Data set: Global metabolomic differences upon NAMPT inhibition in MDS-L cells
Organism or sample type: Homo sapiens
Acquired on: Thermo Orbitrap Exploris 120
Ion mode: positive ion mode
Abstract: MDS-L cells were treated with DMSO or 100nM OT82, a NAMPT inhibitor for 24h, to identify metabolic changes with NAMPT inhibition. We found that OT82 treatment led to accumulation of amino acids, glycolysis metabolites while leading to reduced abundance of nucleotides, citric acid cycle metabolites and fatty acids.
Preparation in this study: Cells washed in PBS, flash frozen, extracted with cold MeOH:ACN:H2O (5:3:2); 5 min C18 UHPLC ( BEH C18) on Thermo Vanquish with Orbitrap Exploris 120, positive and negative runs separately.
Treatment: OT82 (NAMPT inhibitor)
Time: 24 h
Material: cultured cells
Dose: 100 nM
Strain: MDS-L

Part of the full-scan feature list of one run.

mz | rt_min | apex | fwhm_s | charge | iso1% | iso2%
136.076 | 0.28 | 2.8e4 | 16 | - | - | -
120.027 | 0.28 | 5.5e4 | 2 | - | - | -
177.477 | 0.28 | 2.9e4 | 7 | - | - | -
160.972 | 0.28 | 2.8e4 | 5 | - | - | -
112.520 | 0.29 | 8.7e4 | 4 | - | - | -
130.159 | 0.30 | 2.7e5 | 9 | - | - | -
172.995 | 0.30 | 2.7e4 | 4 | - | - | -
155.993 | 0.30 | 2.9e4 | 2 | - | - | -
292.376 | 0.30 | 1.1e5 | 21 | - | - | -
257.968 | 0.30 | 2.7e4 | 8 | - | - | -
275.889 | 0.31 | 1.1e5 | 22 | - | - | -
255.375 | 0.31 | 8.0e4 | 20 | - | - | -
174.977 | 0.31 | 4.5e4 | 22 | - | - | -
227.983 | 0.31 | 4.2e4 | 24 | - | - | -
153.959 | 0.31 | 2.9e4 | 22 | - | - | -
201.008 | 0.31 | 2.7e4 | 9 | - | - | -
114.972 | 0.32 | 2.7e5 | 26 | - | - | -
188.164 | 0.32 | 2.6e4 | 21 | - | - | -
190.988 | 0.32 | 2.6e4 | 27 | - | - | -
265.886 | 0.33 | 2.7e4 | 12 | - | - | -
119.029 | 0.33 | 4.8e4 | 9 | - | - | -
135.945 | 0.34 | 3.1e4 | 23 | - | - | -
112.021 | 0.34 | 3.4e4 | 5 | - | - | -
303.884 | 0.35 | 1.5e5 | 22 | - | - | -
231.916 | 0.35 | 2.7e4 | 8 | - | - | -
112.520 | 0.35 | 6.6e4 | 5 | - | - | -
331.885 | 0.35 | 2.7e4 | 22 | - | - | -
113.029 | 0.35 | 3.0e4 | 12 | - | - | -
74.531 | 0.35 | 2.8e4 | 8 | - | - | -
190.993 | 0.36 | 3.1e4 | 32 | - | - | -
74.032 | 0.36 | 2.7e4 | 6 | - | - | -
181.951 | 0.36 | 2.5e4 | 11 | - | - | -
129.055 | 0.36 | 6.7e4 | 31 | - | - | -
291.378 | 0.36 | 3.5e4 | 12 | - | - | -
82.022 | 0.37 | 5.0e4 | 9 | - | - | -
79.520 | 0.37 | 3.1e4 | 23 | - | - | -
101.012 | 0.37 | 7.8e4 | 2 | - | - | -
172.996 | 0.38 | 3.0e4 | 2 | - | - | -
120.027 | 0.38 | 5.3e4 | 7 | - | - | -
284.911 | 0.38 | 3.7e4 | 23 | - | - | -
110.522 | 0.39 | 1.2e5 | 3 | - | - | -
149.956 | 0.39 | 1.6e5 | 22 | - | - | -
146.981 | 0.39 | 2.8e4 | 10 | - | - | -
163.940 | 0.39 | 3.8e4 | 23 | - | - | -
159.962 | 0.40 | 7.8e4 | 23 | - | - | -
217.003 | 0.40 | 4.5e4 | 22 | - | - | -
119.029 | 0.40 | 3.3e4 | 2 | - | - | -
96.045 | 0.40 | 3.0e4 | 12 | - | - | -
88.023 | 0.41 | 1.1e5 | 17 | - | - | -
112.021 | 0.41 | 3.8e4 | 6 | - | - | -
97.992 | 0.43 | 3.3e4 | 30 | - | - | -
110.522 | 0.43 | 1.5e5 | 8 | - | - | -
231.916 | 0.43 | 2.8e4 | 6 | - | - | -
182.081 | 0.43 | 2.7e4 | 12 | - | - | -
173.165 | 0.44 | 3.0e4 | 25 | - | - | -
101.012 | 0.44 | 1.0e5 | 5 | - | - | -
112.520 | 0.44 | 6.9e4 | 3 | - | - | -
83.517 | 0.44 | 2.6e4 | 5 | - | - | -
266.884 | 0.45 | 8.3e4 | 23 | - | - | -
101.012 | 0.46 | 9.5e4 | 8 | - | - | -
172.996 | 0.46 | 3.1e4 | 1 | - | - | -
292.877 | 0.46 | 2.6e4 | 3 | - | - | -
120.027 | 0.46 | 5.5e4 | 4 | - | - | -
208.944 | 0.47 | 4.8e4 | 25 | - | - | -
113.035 | 0.48 | 2.7e4 | 19 | - | - | -
258.887 | 0.48 | 3.4e4 | 21 | - | - | -
155.993 | 0.48 | 2.6e4 | 6 | - | - | -
278.897 | 0.49 | 2.6e4 | 26 | - | - | -
91.028 | 0.50 | 1.3e5 | 16 | - | - | -
120.027 | 0.50 | 5.2e4 | 3 | - | - | -
112.520 | 0.50 | 6.8e4 | 2 | - | - | -
490.818 | 0.51 | 2.6e4 | 18 | - | - | -
175.977 | 0.51 | 3.5e4 | 24 | - | - | -
70.013 | 0.52 | 4.8e5 | 26 | - | - | -
112.520 | 0.52 | 6.6e4 | 3 | - | - | -
259.402 | 0.52 | 5.6e4 | 4 | - | - | -
187.960 | 0.52 | 4.8e4 | 11 | - | - | -
468.802 | 0.52 | 3.5e4 | 15 | - | - | -
100.033 | 0.52 | 2.8e4 | 3 | - | - | -
254.949 | 0.53 | 8.4e4 | 25 | - | - | -
273.891 | 0.53 | 6.1e4 | 21 | - | - | -
173.080 | 0.53 | 2.9e4 | 2 | - | - | -
130.159 | 0.53 | 2.6e5 | 16 | - | - | -
486.813 | 0.53 | 3.8e4 | 15 | - | - | -
107.518 | 0.53 | 3.1e4 | 5 | - | - | -
175.942 | 0.53 | 3.0e4 | 23 | - | - | -
156.966 | 0.53 | 2.0e5 | 25 | - | - | -
83.039 | 0.54 | 5.9e4 | 9 | - | - | -
508.828 | 0.54 | 5.7e4 | 15 | - | - | -
114.526 | 0.54 | 5.6e4 | 5 | - | - | -
117.935 | 0.54 | 3.5e4 | 21 | - | - | -
146.981 | 0.54 | 2.7e4 | 11 | - | - | -
483.817 | 0.54 | 3.6e4 | 11 | - | - | -
236.939 | 0.55 | 2.0e5 | 24 | - | - | -
467.801 | 0.55 | 1.9e5 | 15 | - | - | -
204.967 | 0.55 | 1.2e5 | 26 | - | - | -
465.806 | 0.55 | 3.6e4 | 10 | - | - | -
264.381 | 0.55 | 2.8e4 | 22 | - | - | -
91.025 | 0.55 | 2.7e4 | 8 | - | - | -
485.812 | 0.55 | 2.1e5 | 17 | - | - | -
159.965 | 0.55 | 1.1e5 | 23 | - | - | -
83.037 | 0.55 | 9.5e4 | 3 | - | - | -
169.998 | 0.55 | 3.8e4 | 23 | - | - | -
466.818 | 0.55 | 3.7e4 | 8 | - | - | -
169.977 | 0.55 | 3.2e4 | 28 | - | - | -
481.817 | 0.56 | 3.5e4 | 18 | - | - | -
176.092 | 0.56 | 1.3e5 | 3 | - | - | -
188.759 | 0.56 | 5.0e4 | 1 | - | - | -
240.449 | 0.56 | 4.5e4 | 3 | - | - | -
261.891 | 0.56 | 4.5e4 | 6 | - | - | -
86.006 | 0.56 | 3.4e4 | 6 | - | - | -
200.766 | 0.57 | 4.2e5 | 3 | 3 | 22 | -
263.146 | 0.57 | 3.2e5 | 6 | - | - | -
300.645 | 0.57 | 1.3e5 | 3 | - | - | -
186.993 | 0.57 | 8.1e4 | 24 | - | - | -
128.971 | 0.57 | 2.7e4 | 18 | - | - | -
308.134 | 0.57 | 8.1e4 | 3 | - | - | -
94.545 | 0.57 | 6.7e4 | 1 | - | - | -
199.434 | 0.57 | 6.2e4 | 3 | - | - | -
220.111 | 0.57 | 4.5e4 | 3 | - | - | -
115.050 | 0.57 | 3.2e4 | 24 | - | - | -
112.520 | 0.57 | 5.6e4 | 2 | - | - | -
119.029 | 0.57 | 3.2e4 | 7 | - | - | -
343.145 | 0.58 | 2.1e5 | 2 | 2 | 28 | -
74.032 | 0.58 | 1.8e5 | 2 | - | - | -
291.640 | 0.58 | 1.4e5 | 3 | 2 | 30 | -
110.522 | 0.58 | 1.2e5 | 4 | - | - | -
194.762 | 0.58 | 5.9e4 | 3 | - | - | -
129.019 | 0.58 | 5.2e4 | 2 | - | - | -
77.001 | 0.58 | 2.8e4 | 5 | - | - | -
141.055 | 0.58 | 2.6e4 | 26 | - | - | -
229.764 | 0.58 | 2.5e4 | 2 | - | - | -
74.531 | 0.58 | 2.4e5 | 2 | - | - | -
255.939 | 0.58 | 6.8e4 | 2 | - | - | -
169.046 | 0.58 | 6.0e4 | 2 | - | - | -
146.030 | 0.58 | 4.9e4 | 2 | - | - | -
484.828 | 0.58 | 3.0e4 | 9 | - | - | -
86.060 | 0.58 | 2.8e4 | 16 | - | - | -
243.159 | 0.58 | 2.7e4 | 4 | - | - | -
177.975 | 0.58 | 2.6e4 | 8 | - | - | -
123.040 | 0.59 | 3.4e5 | 2 | - | - | -
94.546 | 0.59 | 2.3e5 | 2 | - | - | -
100.025 | 0.59 | 1.7e5 | 2 | - | - | -
152.036 | 0.59 | 1.4e5 | 2 | - | - | -
72.028 | 0.59 | 1.2e5 | 2 | - | - | -
84.038 | 0.59 | 1.1e5 | 2 | - | - | -
184.961 | 0.59 | 8.3e4 | 22 | - | - | -
82.014 | 0.59 | 6.7e4 | 2 | - | - | -
250.961 | 0.59 | 6.6e4 | 2 | - | - | -
103.055 | 0.59 | 5.7e4 | 2 | - | - | -
242.000 | 0.59 | 5.0e4 | 1 | - | - | -
299.889 | 0.59 | 3.7e4 | 22 | - | - | -
301.147 | 0.59 | 3.5e4 | 3 | - | - | -
118.035 | 0.59 | 3.5e4 | 2 | - | - | -
270.887 | 0.59 | 3.4e4 | 10 | - | - | -
102.022 | 0.59 | 3.2e4 | 1 | - | - | -
95.546 | 0.59 | 3.0e4 | 1 | - | - | -
97.053 | 0.59 | 2.9e4 | 2 | - | - | -
168.051 | 0.59 | 2.8e4 | 2 | - | - | -
155.994 | 0.59 | 2.7e4 | 4 | - | - | -
102.553 | 0.59 | 4.4e5 | 2 | - | - | -
95.044 | 0.59 | 3.0e5 | 2 | - | - | -
91.542 | 0.59 | 1.6e5 | 2 | - | - | -
161.970 | 0.59 | 1.3e5 | 22 | - | - | -
89.545 | 0.59 | 7.0e4 | 2 | - | - | -
103.053 | 0.59 | 5.8e4 | 2 | - | - | -
227.944 | 0.59 | 5.4e4 | 2 | - | - | -
317.900 | 0.59 | 5.2e4 | 23 | - | - | -
238.431 | 0.59 | 4.5e4 | 11 | - | - | -
71.531 | 0.59 | 3.4e4 | 2 | - | - | -
92.040 | 0.59 | 2.8e4 | 1 | - | - | -
103.051 | 0.59 | 2.5e4 | 3 | - | - | -
112.112 | 0.60 | 3.5e5 | 3 | 1 | 7 | -
65.073 | 0.60 | 3.1e5 | 3 | - | - | -
96.553 | 0.60 | 2.9e5 | 2 | - | - | -
93.602 | 0.60 | 2.8e5 | 3 | - | - | -
110.009 | 0.60 | 2.8e5 | 2 | 1 | 11 | -
102.115 | 0.60 | 2.2e5 | 4 | - | - | -
85.089 | 0.60 | 2.1e5 | 3 | - | - | -
74.033 | 0.60 | 2.0e5 | 2 | - | - | -
94.547 | 0.60 | 1.6e5 | 2 | - | - | -
132.077 | 0.60 | 1.2e5 | 2 | - | - | -
71.529 | 0.60 | 9.4e4 | 2 | - | - | -
74.033 | 0.60 | 9.4e4 | 1 | - | - | -
91.045 | 0.60 | 8.3e4 | 2 | - | - | -
141.051 | 0.60 | 7.7e4 | 2 | - | - | -
244.947 | 0.60 | 6.0e4 | 2 | - | - | -
103.552 | 0.60 | 6.0e4 | 2 | - | - | -
125.038 | 0.60 | 3.9e4 | 2 | - | - | -
111.044 | 0.60 | 3.2e4 | 12 | - | - | -
114.066 | 0.60 | 3.1e4 | 31 | - | - | -
82.039 | 0.60 | 2.8e4 | 1 | - | - | -
242.623 | 0.60 | 2.8e4 | 2 | - | - | -
97.552 | 0.60 | 2.7e4 | 2 | - | - | -
305.148 | 0.60 | 4.2e5 | 1 | - | - | -
208.087 | 0.60 | 7.1e4 | 1 | - | - | -
248.090 | 0.60 | 4.9e4 | 2 | - | - | -
147.113 | 0.61 | 1.8e5 | 2 | - | - | -
133.097 | 0.61 | 5.6e4 | 2 | - | - | -
253.910 | 0.61 | 1.9e5 | 2 | - | - | -
